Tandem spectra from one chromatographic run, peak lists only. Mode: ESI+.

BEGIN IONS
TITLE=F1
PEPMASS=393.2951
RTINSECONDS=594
96.921 7
117.080 10
165.089 8
205.076 7
228.969 9
277.174 8
303.834 5
346.958 7
377.188 11
391.281 2
391.317 9
393.298 100
END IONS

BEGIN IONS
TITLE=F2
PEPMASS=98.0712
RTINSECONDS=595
80.940 40
98.070 100
END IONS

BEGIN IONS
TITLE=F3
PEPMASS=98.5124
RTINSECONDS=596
80.940 33
87.005 100
90.012 17
90.933 23
96.011 9
END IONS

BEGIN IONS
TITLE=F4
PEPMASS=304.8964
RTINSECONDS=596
121.966 6
158.962 5
163.907 7
170.868 5
172.858 5
183.028 4
202.869 13
208.880 13
212.233 6
214.885 5
218.884 4
219.877 3
220.867 4
221.882 5
226.894 22
233.908 7
236.875 9
236.911 5
238.899 5
238.922 7
246.866 11
247.143 6
252.884 5
253.881 6
254.884 15
258.888 8
260.886 3
264.872 19
275.897 6
277.906 5
280.884 21
281.883 9
282.886 100
283.051 7
283.088 4
300.896 5
END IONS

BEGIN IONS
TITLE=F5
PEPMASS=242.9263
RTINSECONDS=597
121.975 62
155.970 46
156.072 55
156.979 67
159.972 55
162.832 80
170.863 64
190.872 80
201.988 100
218.865 52
219.859 44
225.113 64
226.898 94
230.875 51
232.905 44
234.880 63
236.970 36
END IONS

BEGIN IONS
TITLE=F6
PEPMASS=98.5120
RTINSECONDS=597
77.999 22
84.997 5
87.005 100
87.998 5
89.004 4
90.012 3
90.947 12
95.015 6
96.010 31
96.039 2
97.008 14
END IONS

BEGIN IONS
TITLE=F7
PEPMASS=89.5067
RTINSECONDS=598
77.998 4
81.938 3
87.005 100
88.005 3
END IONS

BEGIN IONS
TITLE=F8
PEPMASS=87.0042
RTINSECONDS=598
81.997 100
END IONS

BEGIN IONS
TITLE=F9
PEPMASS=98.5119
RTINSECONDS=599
78.000 5
86.004 4
87.005 100
88.003 6
89.005 6
90.008 20
90.946 5
92.943 4
95.014 5
96.011 26
97.009 9
END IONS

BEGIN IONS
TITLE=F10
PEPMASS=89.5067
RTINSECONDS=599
77.999 5
78.049 2
81.939 3
87.004 100
88.002 6
END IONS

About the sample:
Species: Homo sapiens
Acquired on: maXis
Preparation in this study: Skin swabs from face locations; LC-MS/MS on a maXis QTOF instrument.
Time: day 14, 88 hours after use
Material: facial skin swab
Treatment: Colgate facial cleanser
Study: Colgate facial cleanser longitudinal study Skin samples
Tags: Facial cleanser, skin, temporal
